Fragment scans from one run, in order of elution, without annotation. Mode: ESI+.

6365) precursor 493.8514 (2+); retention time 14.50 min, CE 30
strong (>30%): 81.0313 117.0910 175.1329 186.1236 679.4600 737.5018 795.5454
medium (5-30%): 215.1453 621.4186 738.5043

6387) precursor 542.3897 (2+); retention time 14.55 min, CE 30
strong (>30%): 87.0441
medium (5-30%): 85.1013 89.0597 97.4248 101.0597 115.0755 117.0909 133.0860 175.1332 203.1275

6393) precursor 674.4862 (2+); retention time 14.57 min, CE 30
strong (>30%): 115.0754 117.0910 133.0859 175.1330 267.1229 323.1861 545.3113
medium (5-30%): 101.0597 233.1750 674.4901

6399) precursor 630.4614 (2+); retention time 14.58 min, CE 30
strong (>30%): 117.0911 175.1330
medium (5-30%): 87.0442 89.0599 101.0599 115.0755 133.0860 233.1750 630.4664 952.6803

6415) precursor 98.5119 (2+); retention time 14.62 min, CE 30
strong (>30%): 57.9354 67.7988 72.9375
medium (5-30%): 55.7795 64.3241 81.0444 81.0701 88.6011 90.1793 127.4013

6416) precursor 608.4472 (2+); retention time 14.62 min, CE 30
strong (>30%): 117.0909 175.1329
medium (5-30%): 87.0441 89.0597 101.0596 115.0753 133.0860 233.1748 291.2168 908.6477

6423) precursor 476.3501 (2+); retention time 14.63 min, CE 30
strong (>30%): 87.0442 117.0910 175.1329
medium (5-30%): 67.9242 71.0861 85.1013 89.0599 115.0754 133.0861 233.1749

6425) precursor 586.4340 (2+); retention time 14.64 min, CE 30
strong (>30%): 117.0910 175.1329
medium (5-30%): 87.0442 89.0597 99.0804 101.0598 115.0755 133.0861 233.1750 864.6254

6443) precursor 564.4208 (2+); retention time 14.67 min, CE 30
strong (>30%): 117.0910 175.1330
medium (5-30%): 87.0441 89.0598 99.0804 101.0597 115.0753 233.1749 291.2165 878.6391

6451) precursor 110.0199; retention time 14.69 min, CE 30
strong (>30%): 58.0858 65.0854 82.9748 85.0431

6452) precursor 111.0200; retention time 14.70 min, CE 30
strong (>30%): 67.9768 67.9807 97.4260
medium (5-30%): 51.2815 51.6104 51.6271 55.2800 57.3331 72.7023 76.1702

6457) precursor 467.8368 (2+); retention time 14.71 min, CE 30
strong (>30%): 87.0441 117.0910
medium (5-30%): 71.0860 85.1014 89.0598 99.0803 115.0755 133.0860 175.1330 451.3621

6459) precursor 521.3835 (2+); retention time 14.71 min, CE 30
strong (>30%): 85.1013 87.0442 89.0598 117.0909 133.0861
medium (5-30%): 101.0597 115.0750 175.1328 710.4498 768.4933

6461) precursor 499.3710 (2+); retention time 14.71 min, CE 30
strong (>30%): 71.0860 85.1013 89.0597 133.0858
medium (5-30%): 87.0441 117.0908 141.1637 177.1120 666.4273 724.4694

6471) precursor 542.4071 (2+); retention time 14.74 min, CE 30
strong (>30%): 117.0910 175.1328 233.1747
medium (5-30%): 87.0442 89.0599 101.0597 115.0753 133.0858 291.2164 524.5045

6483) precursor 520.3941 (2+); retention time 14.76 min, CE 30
strong (>30%): 117.0910 175.1330 233.1749
medium (5-30%): 87.0441 99.0804 101.0595 115.0755 204.1540 264.2689 291.2166

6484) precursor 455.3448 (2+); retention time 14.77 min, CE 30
strong (>30%): 71.0860 85.1013 89.0597 133.0859
medium (5-30%): 87.0441 117.0907 177.1124 561.3477 578.3738 636.4158

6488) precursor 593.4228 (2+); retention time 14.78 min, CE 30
strong (>30%): 87.0442
medium (5-30%): 89.0599 97.4231 99.0804 101.0599 115.0752 117.0910 175.1323 203.1280 233.1748

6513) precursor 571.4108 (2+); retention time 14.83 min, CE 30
strong (>30%): 87.0441
medium (5-30%): 85.1013 89.0597 101.0597 115.0753 117.0909 133.0858 175.1329 203.1284 237.0758

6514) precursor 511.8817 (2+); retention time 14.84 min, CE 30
strong (>30%): 87.0441 117.0909 175.1328 233.1749
medium (5-30%): 85.1014 89.0596 99.0804 101.0596 108.0855 115.0753

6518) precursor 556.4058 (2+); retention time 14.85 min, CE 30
strong (>30%): 87.0440 89.0596 115.0753 117.0909 131.0703 175.1328
medium (5-30%): 97.4263 133.0859 171.1009 233.1746

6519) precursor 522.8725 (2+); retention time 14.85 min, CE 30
strong (>30%): 81.0312 117.0910 175.1328 186.1240 679.4589 737.5016 795.5433 853.5818
medium (5-30%): 389.2531 738.5045

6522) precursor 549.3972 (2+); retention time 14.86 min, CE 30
strong (>30%): 87.0442
medium (5-30%): 89.0598 97.4272 99.0804 115.0755 117.0911 175.1335 203.1279 233.1752
weak (<5%): 101.0962

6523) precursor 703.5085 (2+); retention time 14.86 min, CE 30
strong (>30%): 115.0753 117.0910 133.0858 175.1329
medium (5-30%): 101.0598 110.0364 177.1118 184.0733 233.1746 1040.7255

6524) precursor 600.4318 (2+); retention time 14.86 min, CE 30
strong (>30%): 87.0442 89.0597 101.0599 115.0753 117.0908 133.0856 175.1330 233.1744
medium (5-30%): 85.1013 103.0388

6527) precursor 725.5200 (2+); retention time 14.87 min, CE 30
strong (>30%): 115.0754 117.0910 133.0859 175.1328
medium (5-30%): 101.0596 110.0362 177.1125 193.0499 206.0575 233.1752

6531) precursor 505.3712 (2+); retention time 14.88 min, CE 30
strong (>30%): 87.0441 101.0597 117.0909 175.1324
medium (5-30%): 101.0961 115.0752 233.1746 702.5046 760.5379 771.7578

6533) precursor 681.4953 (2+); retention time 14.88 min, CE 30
strong (>30%): 115.0753 117.0909 175.1327
medium (5-30%): 101.0596 110.0361 119.0855 133.0859 193.0494 233.1746 681.4853

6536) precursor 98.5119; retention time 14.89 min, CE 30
strong (>30%): 56.9428 57.9354

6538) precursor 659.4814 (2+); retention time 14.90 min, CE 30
strong (>30%): 117.0910 175.1329
medium (5-30%): 99.0804 101.0598 115.0754 133.0859 233.1747 291.2172 952.6692 1010.7187

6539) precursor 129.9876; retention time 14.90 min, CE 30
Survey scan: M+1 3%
strong (>30%): 67.9678
medium (5-30%): 97.4263

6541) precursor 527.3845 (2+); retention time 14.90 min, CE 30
strong (>30%): 87.0441
medium (5-30%): 85.1014 89.0598 97.4242 115.0755 117.0909 133.0858 175.1325 203.1277 237.0756

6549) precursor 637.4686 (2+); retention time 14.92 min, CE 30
strong (>30%): 117.0910 175.1329
medium (5-30%): 89.0599 101.0597 115.0753 133.0859 233.1748 637.4599 908.6495 966.6835

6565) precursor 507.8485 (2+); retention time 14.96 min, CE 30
strong (>30%): 87.0442 117.0910
medium (5-30%): 81.0313 115.0755 175.1333 200.1216 679.4536 707.4534 737.4983 765.4986

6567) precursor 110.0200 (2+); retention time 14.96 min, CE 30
strong (>30%): 60.1779 61.9160 70.6320 73.2085 73.6815 84.2299 92.1168 103.1789 112.3353 148.5073

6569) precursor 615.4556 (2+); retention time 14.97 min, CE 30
strong (>30%): 115.0753 117.0910 175.1328
medium (5-30%): 87.0442 89.0598 99.0805 101.0597 133.0859 233.1748 864.6310

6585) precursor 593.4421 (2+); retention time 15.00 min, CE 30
strong (>30%): 117.0910 175.1330
medium (5-30%): 87.0442 89.0598 99.0805 101.0597 115.0755 233.1752 291.2167 878.6420

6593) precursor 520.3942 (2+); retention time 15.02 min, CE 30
strong (>30%): 87.0441 99.0804 115.0754 117.0910 175.1329 233.1748
medium (5-30%): 108.0856 157.1225 204.1537 291.2166

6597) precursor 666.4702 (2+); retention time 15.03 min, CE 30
strong (>30%): 115.0752 117.0910 133.0857 175.1328 233.1751 666.4699
medium (5-30%): 101.0596 157.1224 177.1122 193.0495

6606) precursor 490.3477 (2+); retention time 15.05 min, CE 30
strong (>30%): 87.0442
medium (5-30%): 97.4217 115.0757 117.0910 175.1333
weak (<5%): 97.4285 99.0803 157.1225 203.1277 233.1752

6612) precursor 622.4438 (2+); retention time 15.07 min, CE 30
strong (>30%): 87.0441 117.0910
medium (5-30%): 89.0598 99.0804 101.0594 115.0750 133.0856 175.1323 233.1742 622.4349

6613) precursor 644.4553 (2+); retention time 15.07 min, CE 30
strong (>30%): 89.0597 115.0753 117.0910 133.0860 175.1326 233.1746 644.4614
medium (5-30%): 99.0806 101.0597 157.1219

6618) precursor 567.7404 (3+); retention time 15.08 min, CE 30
strong (>30%): 117.0909 133.0859 157.1221 175.1328 177.1122 233.1751 547.3319
medium (5-30%): 291.2160 622.3942 796.5340

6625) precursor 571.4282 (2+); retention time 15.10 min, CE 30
strong (>30%): 87.0441 115.0754 117.0909 175.1329 233.1748
medium (5-30%): 89.0599 99.0805 101.0599 133.0860 291.2161

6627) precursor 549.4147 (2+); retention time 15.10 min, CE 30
strong (>30%): 101.0597 115.0754 117.0910 175.1327 233.1750
medium (5-30%): 87.0442 99.0804 157.1227 291.2162 407.3000

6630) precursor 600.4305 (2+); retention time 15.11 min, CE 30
strong (>30%): 87.0441
medium (5-30%): 89.0596 115.0753 117.0910 133.0857 175.1326 203.1275 283.2631 344.3155 600.4385

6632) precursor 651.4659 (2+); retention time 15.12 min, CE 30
strong (>30%): 115.0754 117.0910 175.1329 233.1748
medium (5-30%): 99.0806 103.0390 110.0364 131.0701 133.0858 157.1221

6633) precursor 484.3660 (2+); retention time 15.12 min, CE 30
strong (>30%): 67.8629 71.0860 85.1014 89.0598 133.0859
medium (5-30%): 87.0443 97.4217 117.0909 177.1122 636.4139

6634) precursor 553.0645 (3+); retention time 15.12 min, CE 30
strong (>30%): 115.0754 117.0910 133.0861 157.1223 175.1334 177.1119 233.1753 752.5062
medium (5-30%): 636.4163 646.4473

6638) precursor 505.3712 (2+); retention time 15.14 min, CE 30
strong (>30%): 87.0441 117.0910
medium (5-30%): 71.0862 97.4243 99.0804 101.0598 115.0753 175.1326 203.1272 233.1754

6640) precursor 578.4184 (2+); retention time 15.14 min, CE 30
strong (>30%): 87.0441
medium (5-30%): 89.0599 99.0803 101.0597 115.0753 117.0909 175.1329 203.1277 233.1756 300.2891

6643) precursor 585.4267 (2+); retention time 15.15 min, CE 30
strong (>30%): 87.0442 115.0753 117.0911 131.0703 175.1330 233.1749
medium (5-30%): 89.0595 99.0804 133.0859 171.1018

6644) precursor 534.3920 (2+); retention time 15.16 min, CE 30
strong (>30%): 101.0598
medium (5-30%): 87.0442 97.4257 115.0754 117.0910 175.1329 233.1754
weak (<5%): 89.0596 102.0628 133.0859

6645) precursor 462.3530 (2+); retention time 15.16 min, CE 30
strong (>30%): 71.0860 85.1013 89.0599 133.0860
medium (5-30%): 87.0443 117.0910 141.1639 534.3482 592.3907 650.4318

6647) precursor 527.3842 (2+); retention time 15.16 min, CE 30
strong (>30%): 87.0442 115.0755 117.0910 175.1331 233.1747
medium (5-30%): 89.0598 97.4247 101.0597 157.1226 291.2177

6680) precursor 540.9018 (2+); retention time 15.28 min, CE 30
strong (>30%): 87.0441 115.0753 117.0910 175.1328 233.1744
medium (5-30%): 99.0804 108.0856 157.1224 204.1535 291.2162

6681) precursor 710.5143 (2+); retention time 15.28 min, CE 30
strong (>30%): 115.0754 117.0910 133.0856 175.1327
medium (5-30%): 101.0598 157.1225 177.1119 193.0496 233.1750 710.5114

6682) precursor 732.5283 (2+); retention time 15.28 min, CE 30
strong (>30%): 115.0754 117.0909 133.0857 175.1328
medium (5-30%): 110.0360 157.1219 177.1119 193.0489 206.0583 233.1744

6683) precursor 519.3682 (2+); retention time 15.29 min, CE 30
strong (>30%): 87.0441
medium (5-30%): 115.0756 117.0908 175.1332
weak (<5%): 99.0804 157.1226 203.1277 233.1751 261.1703 395.2633

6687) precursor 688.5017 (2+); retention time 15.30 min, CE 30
strong (>30%): 115.0754 117.0910 133.0857 175.1330 233.1749
medium (5-30%): 97.4228 101.0596 119.0854 157.1225 355.2667

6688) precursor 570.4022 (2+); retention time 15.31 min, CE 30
strong (>30%): 87.0442 115.0753 117.0910
medium (5-30%): 89.0598 97.4270 99.0804 131.0701 157.1223 175.1331 233.1748

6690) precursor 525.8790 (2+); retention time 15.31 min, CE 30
strong (>30%): 87.0442
medium (5-30%): 85.1011 89.0598 97.4274 99.0805 115.0753 117.0910 157.1224 175.1330 233.1750

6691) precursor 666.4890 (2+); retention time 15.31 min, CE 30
strong (>30%): 115.0754 117.0910 175.1329
medium (5-30%): 99.0802 101.0597 133.0862 177.1118 193.0495 233.1749 291.2160

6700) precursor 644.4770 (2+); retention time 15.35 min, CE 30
strong (>30%): 89.0597 115.0756 117.0910 175.1329
medium (5-30%): 97.4258 99.0805 101.0962 133.0859 233.1747 771.5466

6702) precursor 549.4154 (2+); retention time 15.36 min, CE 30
strong (>30%): 87.0441 115.0754 117.0910 175.1328 233.1748 291.2166
medium (5-30%): 99.0805 108.0857 157.1223 262.1956

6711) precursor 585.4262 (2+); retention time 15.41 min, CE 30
strong (>30%): 87.0440 101.0597 115.0754 117.0911 175.1330 233.1749
medium (5-30%): 97.4215 97.4278 131.0700 157.1222

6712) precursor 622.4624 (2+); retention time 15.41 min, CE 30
strong (>30%): 87.0441 115.0753 117.0910 175.1326 233.1747
medium (5-30%): 89.0596 97.0646 99.0802 101.0600 157.1223

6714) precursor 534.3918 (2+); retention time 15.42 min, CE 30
strong (>30%): 87.0441 117.0909
medium (5-30%): 97.4253 99.0806 101.0960 115.0755 157.1222 175.1327 233.1748 291.2162

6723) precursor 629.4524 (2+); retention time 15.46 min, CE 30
strong (>30%): 87.0441 117.0910
medium (5-30%): 89.0595 97.4262 115.0755 157.1223 175.1331 233.1747 629.4504 771.6006

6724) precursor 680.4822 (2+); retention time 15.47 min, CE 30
strong (>30%): 117.0910 495.2654 551.3279 663.4543
medium (5-30%): 115.0753 175.1328 383.1413 439.2031 607.3939 664.4589

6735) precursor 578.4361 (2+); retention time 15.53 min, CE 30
strong (>30%): 115.0753 117.0910 175.1326 233.1749
medium (5-30%): 87.0441 97.4228 99.0806 101.0961 291.2159 790.5955

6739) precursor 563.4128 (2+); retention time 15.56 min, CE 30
strong (>30%): 87.0441 115.0754 117.0908
medium (5-30%): 97.4229 99.0806 101.0596 157.1224 175.1328 233.1748 760.5510

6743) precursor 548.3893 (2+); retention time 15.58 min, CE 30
strong (>30%): 87.0441
medium (5-30%): 97.4251 115.0753 117.0910 157.1225 175.1329 233.1749 264.2670 279.1803 548.3931

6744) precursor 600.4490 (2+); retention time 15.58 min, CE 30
strong (>30%): 87.0441 115.0754 117.0909 175.1327 233.1757
medium (5-30%): 97.4233 99.0804 101.0962 157.1223 291.2170

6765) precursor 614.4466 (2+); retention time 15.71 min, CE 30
strong (>30%): 87.0442 97.4225 101.0597 115.0754 117.0909 175.1325 233.1748
medium (5-30%): 99.0802 291.2168 771.6099

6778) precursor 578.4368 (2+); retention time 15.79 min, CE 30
strong (>30%): 87.0442 115.0755 117.0910 175.1329 233.1750
medium (5-30%): 99.0804 101.0960 108.0859 157.1221 291.2168

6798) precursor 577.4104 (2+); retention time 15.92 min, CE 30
strong (>30%): 87.0442
medium (5-30%): 97.4266 99.0807 115.0753 117.0911 157.1226 175.1333 203.1278 233.1744 577.4101

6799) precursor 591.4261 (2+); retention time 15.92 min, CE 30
strong (>30%): 87.0442 115.0754 117.0911
medium (5-30%): 97.0648 97.4217 99.0803 157.1225 175.1327 233.1746 591.4253

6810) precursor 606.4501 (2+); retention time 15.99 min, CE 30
strong (>30%): 115.0752 117.0908 175.1328
medium (5-30%): 87.0440 97.0648 97.4221 99.0800 157.1228 233.1745 291.2158

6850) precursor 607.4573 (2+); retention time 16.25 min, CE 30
strong (>30%): 87.0441 97.4249 115.0753 117.0910 175.1328 233.1744 291.2166 407.2999
medium (5-30%): 241.6873 262.1951

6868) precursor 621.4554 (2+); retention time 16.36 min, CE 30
strong (>30%): 87.0441 117.0910 175.1329
medium (5-30%): 97.4252 99.0803 101.0958 115.0753 157.1222 233.1749 340.5152

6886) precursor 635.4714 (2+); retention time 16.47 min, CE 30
strong (>30%): 115.0754 117.0910 175.1331
medium (5-30%): 97.0648 97.4245 99.0806 157.1225 233.1755 291.2159 635.4712

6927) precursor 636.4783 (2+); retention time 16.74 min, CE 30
strong (>30%): 115.0752 117.0909 175.1329 233.1747
medium (5-30%): 99.0805 101.0962 108.0859 137.1069 157.1223 291.2169

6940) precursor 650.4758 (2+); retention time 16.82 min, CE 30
strong (>30%): 97.4215 115.0751 117.0909 157.1222 175.1326 233.1754
medium (5-30%): 99.0803 101.0964 284.7059 650.4711

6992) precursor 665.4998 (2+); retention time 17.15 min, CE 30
strong (>30%): 115.0753 117.0910 175.1330 233.1750
medium (5-30%): 99.0808 101.0961 108.0858 157.1229 270.7090 291.2175

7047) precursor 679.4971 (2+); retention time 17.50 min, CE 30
strong (>30%): 97.4250 115.0754 117.0911 157.1229 175.1324
medium (5-30%): 99.0808 233.1746 270.7084 291.2156 679.4882

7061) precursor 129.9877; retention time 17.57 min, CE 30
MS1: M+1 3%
strong (>30%): 60.9671 72.2846 72.9774 76.5776 76.7191 78.8014 102.9895

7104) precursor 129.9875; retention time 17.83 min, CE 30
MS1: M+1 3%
strong (>30%): 50.9042 59.9563 61.0920 71.0189

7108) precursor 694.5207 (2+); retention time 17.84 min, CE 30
strong (>30%): 115.0754 117.0910 175.1329 233.1751
medium (5-30%): 157.1223 241.6881 262.1957 270.7086 291.2167 407.3013

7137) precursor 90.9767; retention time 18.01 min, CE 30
strong (>30%): 54.3524 55.2539 64.3451

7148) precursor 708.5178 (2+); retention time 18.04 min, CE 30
strong (>30%): 110.0363 115.0753 117.0910 133.0860 157.1226 175.1330 193.0500 233.1754
medium (5-30%): 177.1125 206.0581

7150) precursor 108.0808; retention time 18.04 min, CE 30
strong (>30%): 70.6111 70.6149 98.1219

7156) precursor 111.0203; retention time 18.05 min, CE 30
strong (>30%): 51.8783

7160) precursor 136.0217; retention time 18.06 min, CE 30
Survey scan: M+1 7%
strong (>30%): 50.8012 54.3429 59.4610 70.1603 72.1301 97.4215 97.6333 98.8264 117.5390 136.0215

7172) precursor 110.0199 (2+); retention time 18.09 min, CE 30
strong (>30%): 58.4101 70.0354 70.3587 84.4856 117.7374

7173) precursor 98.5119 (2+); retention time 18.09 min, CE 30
strong (>30%): 57.9354 72.9376
medium (5-30%): 56.9429 81.0701 87.0042 88.0043 90.9478 97.0095 113.9637 116.9718

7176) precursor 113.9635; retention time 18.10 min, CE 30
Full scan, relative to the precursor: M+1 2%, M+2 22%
strong (>30%): 55.6635 70.1902 77.8610 83.1358 87.1655 97.4231 108.8432

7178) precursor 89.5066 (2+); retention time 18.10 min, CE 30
strong (>30%): 87.0041 113.9636 131.9741
medium (5-30%): 72.9376 88.0042 96.0092 98.5119 108.9582 115.9640 154.9901

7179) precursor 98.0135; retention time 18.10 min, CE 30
strong (>30%): 56.9428 57.9354 72.9375
medium (5-30%): 55.9351 71.9296 81.0702 87.0042 90.9478
weak (<5%): 51.9338

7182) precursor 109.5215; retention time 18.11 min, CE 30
strong (>30%): 62.9095 68.9919 73.6936 97.4239

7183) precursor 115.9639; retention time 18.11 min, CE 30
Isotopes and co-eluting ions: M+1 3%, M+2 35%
strong (>30%): 52.7463 70.0856 70.2159 77.3828 81.1027 83.7235 97.4235

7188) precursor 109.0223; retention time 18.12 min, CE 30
strong (>30%): 69.1223 70.9105 97.4238 104.1307

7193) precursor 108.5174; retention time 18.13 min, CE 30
strong (>30%): 55.0955 60.5338 61.7358 70.0614 75.4248 95.8142 97.4238 99.3676

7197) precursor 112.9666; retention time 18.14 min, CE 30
strong (>30%): 52.5578 57.8270 58.2816 61.2381 62.6445 68.0483 68.3114 79.9385 107.6615

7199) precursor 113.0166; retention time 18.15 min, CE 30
strong (>30%): 57.6195 67.6937 69.9402 73.4231 87.2356

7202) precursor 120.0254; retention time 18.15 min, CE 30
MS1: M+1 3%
strong (>30%): 53.4902 53.4963 70.6633 84.4254 87.2999 95.8507

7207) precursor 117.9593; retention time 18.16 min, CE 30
strong (>30%): 50.2450 66.2971 67.7921 69.3925 71.7392 96.8712 97.4263 101.1211 103.2314 109.4611

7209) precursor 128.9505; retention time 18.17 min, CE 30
strong (>30%): 52.1463 66.7702 70.6099 97.4247 100.3853 115.6761

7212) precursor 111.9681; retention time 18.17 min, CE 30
strong (>30%): 69.8618 97.4240 106.2680

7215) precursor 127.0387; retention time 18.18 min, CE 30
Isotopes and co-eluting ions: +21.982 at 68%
strong (>30%): 59.8056 70.6093 78.8113 97.4260 118.9678 123.1375

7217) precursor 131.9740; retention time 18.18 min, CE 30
strong (>30%): 88.0043 89.0019 97.0095
medium (5-30%): 84.9247 98.0074 115.9634

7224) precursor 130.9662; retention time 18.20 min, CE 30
strong (>30%): 88.0044 97.0096
medium (5-30%): 87.0044 96.8801 111.0205

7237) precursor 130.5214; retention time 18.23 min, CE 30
strong (>30%): 51.1477 52.1519 64.4682 69.9408 96.5147

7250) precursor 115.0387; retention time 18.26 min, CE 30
strong (>30%): 68.2589 97.4222
medium (5-30%): 51.0825 53.9832 54.7223 60.8117 67.6567 70.4409 78.8480

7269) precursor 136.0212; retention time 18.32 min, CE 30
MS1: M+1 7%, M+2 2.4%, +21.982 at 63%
strong (>30%): 65.2306 70.7666 80.0496 102.7583 136.0216

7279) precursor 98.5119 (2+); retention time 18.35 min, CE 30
strong (>30%): 57.9354 72.9376 81.0701 87.0041 113.9637 131.9742
medium (5-30%): 56.9428 70.0656 90.9477 97.0096

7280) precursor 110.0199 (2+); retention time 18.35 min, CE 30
strong (>30%): 56.0050 59.6783 68.7715 69.6342 97.4253 98.3040 119.4388 133.4888 161.0014 166.4193

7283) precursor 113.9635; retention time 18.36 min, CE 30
strong (>30%): 81.0269 97.4247

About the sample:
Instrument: Thermo Scientific Q Exactive Plus
Repository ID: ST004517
